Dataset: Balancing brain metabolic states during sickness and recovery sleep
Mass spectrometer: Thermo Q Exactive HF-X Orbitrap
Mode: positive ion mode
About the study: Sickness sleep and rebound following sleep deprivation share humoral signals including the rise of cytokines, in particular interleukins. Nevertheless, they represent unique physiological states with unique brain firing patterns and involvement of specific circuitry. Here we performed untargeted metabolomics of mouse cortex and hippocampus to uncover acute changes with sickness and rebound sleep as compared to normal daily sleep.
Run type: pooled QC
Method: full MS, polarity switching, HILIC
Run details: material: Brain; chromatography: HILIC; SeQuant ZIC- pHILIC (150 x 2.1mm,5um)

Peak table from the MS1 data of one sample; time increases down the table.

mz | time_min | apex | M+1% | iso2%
86.0963 | 9.26 | 2.5e6 | - | -
184.8013 | 9.26 | 7.2e5 | - | -
183.3487 | 9.26 | 7.1e5 | - | -
104.1068 | 9.26 | 7.0e5 | - | -
245.1128 | 9.26 | 5.4e5 | - | -
171.1376 | 9.26 | 4.2e5 | - | -
134.0809 | 9.26 | 3.7e5 | - | -
116.1432 | 9.26 | 3.4e5 | - | -
74.0235 | 9.28 | 5.4e6 | - | -
124.9997 | 9.28 | 4.8e6 | - | -
176.0376 | 9.28 | 3.2e6 | - | -
185.0702 | 9.28 | 2.8e6 | - | -
176.0688 | 9.28 | 7.9e5 | - | -
323.1077 | 9.28 | 7.0e5 | - | -
156.0418 | 9.28 | 6.3e5 | - | -
399.1282 | 9.30 | 2.4e6 | - | -
176.0620 | 9.30 | 1.8e6 | - | -
423.0736 | 9.30 | 1.4e6 | - | -
193.0818 | 9.30 | 1.1e6 | - | -
116.0704 | 9.30 | 8.4e5 | - | -
242.0592 | 9.30 | 7.0e5 | - | -
407.1139 | 9.30 | 6.2e5 | - | -
358.0111 | 9.30 | 6.0e5 | - | -
488.3936 | 9.30 | 4.9e5 | - | -
544.4562 | 9.30 | 4.8e5 | - | -
310.1123 | 9.30 | 4.3e5 | - | -
384.0074 | 9.30 | 4.2e5 | - | -
144.0654 | 9.32 | 3.8e6 | - | -
351.1026 | 9.32 | 2.1e6 | - | -
455.0636 | 9.32 | 1.3e6 | - | -
123.1166 | 9.32 | 8.8e5 | - | -
193.1334 | 9.32 | 4.9e5 | - | -
431.1181 | 9.34 | 5.5e6 | 14 | -
134.0416 | 9.34 | 3.9e6 | - | -
134.0325 | 9.34 | 2.8e6 | - | -
439.1038 | 9.34 | 1.1e6 | - | -
345.1052 | 9.34 | 9.1e5 | - | -
98.0599 | 9.34 | 8.3e5 | - | -
453.1001 | 9.34 | 6.5e5 | - | -
280.1620 | 9.34 | 4.9e5 | - | -
254.0184 | 9.34 | 4.4e5 | - | -
427.1501 | 9.34 | 4.1e5 | - | -
134.0573 | 9.36 | 3.5e6 | - | -
138.0580 | 9.36 | 2.1e6 | - | -
157.0607 | 9.36 | 1.4e6 | - | -
175.0712 | 9.36 | 1.1e6 | - | -
320.0362 | 9.36 | 1.1e6 | - | -
373.0845 | 9.36 | 9.9e5 | - | -
134.0354 | 9.36 | 8.5e5 | - | -
134.0513 | 9.36 | 8.2e5 | - | -
159.0417 | 9.36 | 5.5e5 | - | -
111.0551 | 9.36 | 5.4e5 | - | -
304.2479 | 9.36 | 4.0e5 | - | -
184.1115 | 9.36 | 3.9e5 | - | -
176.0595 | 9.37 | 5.9e6 | - | -
98.0235 | 9.37 | 4.2e6 | - | -
251.0869 | 9.37 | 3.6e6 | - | -
238.0446 | 9.37 | 3.4e6 | - | -
70.0287 | 9.37 | 2.8e6 | - | -
176.0478 | 9.37 | 2.4e6 | - | -
198.0523 | 9.37 | 2.1e6 | - | -
176.0643 | 9.37 | 1.3e6 | - | -
158.0485 | 9.37 | 1.1e6 | - | -
285.1044 | 9.37 | 9.5e5 | - | -
176.0431 | 9.37 | 9.2e5 | - | -
405.0196 | 9.37 | 7.3e5 | - | -
175.3780 | 9.37 | 6.8e5 | - | -
92.0463 | 9.37 | 6.4e5 | - | -
176.7364 | 9.37 | 5.5e5 | - | -
365.0118 | 9.37 | 5.5e5 | - | -
216.0883 | 9.37 | 4.2e5 | - | -
263.0497 | 9.37 | 3.7e5 | - | -
214.0109 | 9.39 | 2.1e6 | - | -
210.0870 | 9.39 | 2.1e6 | - | -
323.0014 | 9.39 | 8.9e5 | - | -
516.4250 | 9.39 | 8.6e5 | 39 | -
314.1026 | 9.39 | 7.1e5 | - | -
181.1082 | 9.39 | 6.8e5 | - | -
114.0605 | 9.39 | 6.5e5 | - | -
294.0398 | 9.39 | 5.8e5 | - | -
230.9907 | 9.39 | 4.3e5 | - | -
159.0506 | 9.39 | 3.8e5 | - | -
254.0323 | 9.39 | 3.7e5 | - | -
171.1126 | 9.41 | 4.9e6 | 10 | -
83.0603 | 9.41 | 2.4e6 | - | -
224.1278 | 9.41 | 1.6e6 | - | -
168.0436 | 9.41 | 9.1e5 | - | -
275.0521 | 9.41 | 8.9e5 | - | -
79.0429 | 9.41 | 8.7e5 | - | -
228.1107 | 9.41 | 8.3e5 | - | -
252.1073 | 9.41 | 7.8e5 | - | -
106.0517 | 9.41 | 7.6e5 | - | -
241.1543 | 9.41 | 7.1e5 | - | -
198.0871 | 9.41 | 5.9e5 | - | -
559.0937 | 9.41 | 5.7e5 | - | -
158.0616 | 9.41 | 4.9e5 | - | -
310.0080 | 9.41 | 4.0e5 | - | -
129.1102 | 9.41 | 3.9e5 | - | -
86.0599 | 9.43 | 4.3e6 | - | -
176.0749 | 9.43 | 2.4e6 | - | -
134.0577 | 9.43 | 1.7e6 | - | -
309.1285 | 9.43 | 6.5e5 | - | -
150.0760 | 9.43 | 5.4e5 | - | -
212.0998 | 9.43 | 5.1e5 | - | -
147.0783 | 9.43 | 5.0e5 | - | -
327.2523 | 9.43 | 4.8e5 | - | -
340.0273 | 9.43 | 4.2e5 | - | -
98.9841 | 9.45 | 5.5e6 | - | -
271.1031 | 9.45 | 5.8e5 | - | -
330.0723 | 9.45 | 4.4e5 | - | -
212.1197 | 9.45 | 4.4e5 | - | -
384.0349 | 9.45 | 4.1e5 | - | -
396.0618 | 9.45 | 3.5e5 | - | -
306.0580 | 9.47 | 4.2e6 | 7 | -
325.1058 | 9.47 | 5.1e5 | - | -
252.0722 | 9.47 | 3.8e5 | - | -
165.1133 | 9.47 | 3.7e5 | - | -
194.0843 | 9.49 | 5.8e6 | - | -
84.0443 | 9.49 | 4.2e6 | - | -
384.1142 | 9.49 | 2.8e6 | 16 | -
195.0027 | 9.49 | 2.3e6 | - | -
164.0916 | 9.49 | 1.1e6 | - | -
278.0631 | 9.49 | 1.1e6 | - | -
335.0631 | 9.49 | 6.4e5 | - | -
248.0525 | 9.49 | 5.8e5 | - | -
185.0790 | 9.49 | 4.2e5 | - | -
367.0158 | 9.49 | 4.1e5 | - | -
395.1605 | 9.49 | 3.3e5 | - | -
190.0473 | 9.50 | 1.5e6 | - | -
249.0631 | 9.50 | 1.3e6 | - | -
302.0630 | 9.50 | 9.2e5 | - | -
210.1334 | 9.50 | 8.9e5 | - | -
284.0523 | 9.50 | 8.4e5 | - | -
458.0798 | 9.50 | 8.1e5 | - | -
207.1238 | 9.50 | 6.3e5 | - | -
353.0197 | 9.50 | 4.4e5 | - | -
258.9837 | 9.50 | 2.7e5 | - | -
86.0599 | 9.52 | 2.7e6 | - | -
140.0106 | 9.52 | 2.4e6 | - | -
231.0972 | 9.52 | 2.1e6 | 11 | -
345.0340 | 9.52 | 2.0e6 | - | -
125.0708 | 9.52 | 1.9e6 | - | -
250.9978 | 9.52 | 1.4e6 | - | -
190.1072 | 9.52 | 1.4e6 | - | -
176.9613 | 9.52 | 6.1e5 | - | -
482.1971 | 9.52 | 4.7e5 | - | -
348.9842 | 9.52 | 4.1e5 | - | -
356.0862 | 9.52 | 4.1e5 | - | -
126.0218 | 9.52 | 3.8e5 | - | -
405.0006 | 9.52 | 3.3e5 | - | -
508.1084 | 9.52 | 2.6e5 | - | -
106.0861 | 9.54 | 7.7e5 | - | -
212.0888 | 9.54 | 6.8e5 | - | -
212.1207 | 9.54 | 4.9e5 | - | -
519.0377 | 9.54 | 4.3e5 | - | -
420.1619 | 9.54 | 3.0e5 | - | -
70.0651 | 9.54 | 3.0e5 | - | -
177.0998 | 9.54 | 2.9e5 | - | -
125.0960 | 9.54 | 2.8e5 | - | -
245.0606 | 9.56 | 5.3e6 | - | -
97.0283 | 9.56 | 3.0e6 | - | -
497.0558 | 9.56 | 2.0e6 | 12 | -
177.1061 | 9.56 | 1.9e6 | 10 | -
649.0774 | 9.56 | 1.6e6 | 19 | -
205.0817 | 9.56 | 1.5e6 | - | -
113.0708 | 9.56 | 1.3e6 | - | -
342.0690 | 9.56 | 9.2e5 | - | -
345.0711 | 9.56 | 7.9e5 | 15 | -
245.5622 | 9.56 | 7.2e5 | - | -
114.0549 | 9.56 | 4.2e5 | - | -
263.0868 | 9.56 | 4.0e5 | - | -
813.1486 | 9.56 | 3.8e5 | - | -
360.0600 | 9.56 | 3.6e5 | - | -
347.0243 | 9.58 | 1.4e6 | - | -
378.0706 | 9.58 | 9.5e5 | - | -
160.0796 | 9.58 | 6.7e5 | - | -
360.1492 | 9.58 | 6.6e5 | - | -
671.0594 | 9.58 | 5.2e5 | - | -
264.0391 | 9.58 | 5.1e5 | - | -
511.0954 | 9.58 | 4.6e5 | - | -
501.0060 | 9.58 | 4.2e5 | - | -
293.0973 | 9.58 | 3.4e5 | - | -
171.1125 | 9.60 | 3.7e6 | - | -
251.0463 | 9.60 | 2.6e5 | - | -
135.1014 | 9.62 | 3.0e6 | - | -
336.1393 | 9.62 | 1.8e6 | 13 | -
218.1132 | 9.62 | 8.9e5 | - | -
212.0699 | 9.62 | 5.6e5 | - | -
265.1766 | 9.62 | 4.8e5 | - | -
358.1212 | 9.62 | 3.1e5 | - | -
177.0544 | 9.63 | 8.8e5 | - | -
542.0674 | 9.63 | 2.6e5 | - | -
86.0599 | 9.65 | 2.2e6 | - | -
582.0597 | 9.65 | 9.6e5 | - | -
164.0845 | 9.65 | 6.6e5 | - | -
198.9529 | 9.65 | 3.5e5 | - | -
223.1186 | 9.67 | 5.4e6 | 9 | -
98.9840 | 9.67 | 4.8e6 | - | -
121.0683 | 9.67 | 4.0e6 | - | -
136.0617 | 9.67 | 2.7e6 | - | -
